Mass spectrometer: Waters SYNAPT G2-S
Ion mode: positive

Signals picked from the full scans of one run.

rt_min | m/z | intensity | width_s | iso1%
1.99 | 355.133 | 5.4e2 | 14 | -
2.00 | 302.150 | 4.0e3 | 6 | -
2.00 | 162.055 | 3.5e3 | 4 | -
2.00 | 275.090 | 6.1e2 | 15 | -
2.00 | 323.109 | 6.0e2 | 14 | -
2.00 | 293.134 | 4.0e2 | 7 | -
2.02 | 109.101 | 4.6e3 | 4 | -
2.02 | 303.154 | 4.0e3 | 4 | -
2.02 | 244.100 | 3.3e3 | 5 | -
2.02 | 325.138 | 2.9e3 | 6 | -
2.02 | 369.115 | 2.8e3 | 4 | -
2.02 | 170.081 | 2.8e3 | 9 | -
2.02 | 412.154 | 2.6e3 | 5 | -
2.02 | 208.134 | 2.2e3 | 3 | -
2.02 | 123.117 | 2.2e3 | 9 | -
2.02 | 151.112 | 2.0e3 | 6 | -
2.02 | 493.281 | 2.0e3 | 4 | -
2.02 | 427.194 | 1.4e3 | 5 | -
2.02 | 107.049 | 1.2e3 | 4 | -
2.02 | 193.159 | 1.1e3 | 6 | -
2.02 | 269.135 | 1.1e3 | 16 | -
2.02 | 177.102 | 9.8e2 | 4 | -
2.02 | 352.134 | 9.1e2 | 3 | -
2.02 | 250.106 | 8.5e2 | 11 | -
2.02 | 204.065 | 8.0e2 | 4 | -
2.02 | 282.130 | 7.9e2 | 20 | -
2.02 | 439.158 | 6.7e2 | 15 | -
2.02 | 175.148 | 5.4e2 | 7 | -
2.02 | 233.118 | 5.2e2 | 17 | -
2.02 | 337.163 | 4.9e2 | 14 | -
2.02 | 205.123 | 4.1e2 | 20 | -
2.02 | 159.081 | 3.5e2 | 18 | -
2.04 | 236.090 | 2.6e3 | 5 | -
2.04 | 131.050 | 2.4e3 | 6 | -
2.04 | 283.115 | 1.9e3 | 4 | -
2.04 | 196.097 | 1.8e3 | 8 | -
2.04 | 192.065 | 1.5e3 | 4 | -
2.04 | 309.131 | 9.0e2 | 16 | -
2.04 | 183.102 | 6.5e2 | 8 | -
2.04 | 257.129 | 6.0e2 | 5 | -
2.04 | 247.134 | 4.8e2 | 15 | -
2.04 | 125.987 | 4.7e2 | 13 | -
2.04 | 269.101 | 4.4e2 | 8 | -
2.04 | 138.964 | 4.3e2 | 4 | -
2.04 | 266.153 | 3.9e2 | 6 | -
2.04 | 208.981 | 3.4e2 | 4 | -
2.05 | 319.127 | 3.1e3 | 3 | -
2.05 | 273.121 | 2.6e3 | 5 | -
2.05 | 192.102 | 2.5e3 | 4 | -
2.05 | 353.084 | 1.7e3 | 8 | -
2.05 | 214.086 | 1.0e3 | 3 | -
2.05 | 214.065 | 8.3e2 | 12 | -
2.05 | 206.081 | 7.2e2 | 6 | -
2.07 | 594.369 | 4.2e3 | 3 | -
2.07 | 118.065 | 3.1e3 | 4 | -
2.07 | 242.139 | 2.9e3 | 4 | -
2.07 | 144.045 | 2.5e3 | 6 | -
2.07 | 252.121 | 2.1e3 | 6 | -
2.07 | 125.097 | 1.7e3 | 7 | -
2.07 | 135.081 | 1.6e3 | 4 | -
2.07 | 577.340 | 1.1e3 | 3 | -
2.07 | 137.096 | 9.3e2 | 7 | -
2.07 | 268.120 | 7.9e2 | 4 | -
2.09 | 375.098 | 5.5e3 | 4 | 16
2.09 | 264.121 | 2.1e3 | 5 | -
2.09 | 267.120 | 2.0e3 | 11 | -
2.09 | 123.045 | 1.9e3 | 6 | -
2.09 | 174.056 | 1.6e3 | 5 | -
2.09 | 198.072 | 1.6e3 | 8 | -
2.09 | 239.090 | 1.5e3 | 5 | -
2.09 | 241.105 | 9.3e2 | 6 | -
2.09 | 224.128 | 6.8e2 | 7 | -
2.09 | 280.096 | 5.7e2 | 11 | -
2.11 | 455.095 | 4.8e3 | 4 | -
2.11 | 220.055 | 4.6e3 | 3 | -
2.11 | 243.112 | 4.5e3 | 4 | -
2.11 | 232.028 | 4.4e3 | 3 | -
2.11 | 390.116 | 3.9e3 | 5 | -
2.11 | 187.123 | 3.5e3 | 3 | -
2.11 | 209.117 | 2.6e3 | 4 | -
2.11 | 428.137 | 2.5e3 | 7 | -
2.11 | 163.040 | 2.5e3 | 5 | -
2.11 | 329.153 | 2.3e3 | 5 | -
2.11 | 120.081 | 2.1e3 | 5 | -
2.11 | 107.086 | 1.1e3 | 22 | -
2.11 | 251.126 | 9.9e2 | 3 | -
2.11 | 148.076 | 9.7e2 | 6 | -
2.11 | 203.003 | 9.6e2 | 4 | -
2.11 | 135.118 | 9.1e2 | 5 | -
2.11 | 229.086 | 6.9e2 | 5 | -
2.11 | 373.149 | 5.1e2 | 4 | -
2.11 | 266.102 | 3.2e2 | 14 | -
2.12 | 331.136 | 5.1e3 | 3 | -
2.12 | 209.136 | 4.7e3 | 3 | -
2.12 | 265.155 | 3.8e3 | 6 | -
2.12 | 149.096 | 3.2e3 | 5 | -
2.12 | 150.092 | 3.1e3 | 5 | -
2.12 | 389.128 | 3.0e3 | 4 | -
2.12 | 249.110 | 2.8e3 | 5 | -
2.12 | 253.155 | 2.3e3 | 5 | -
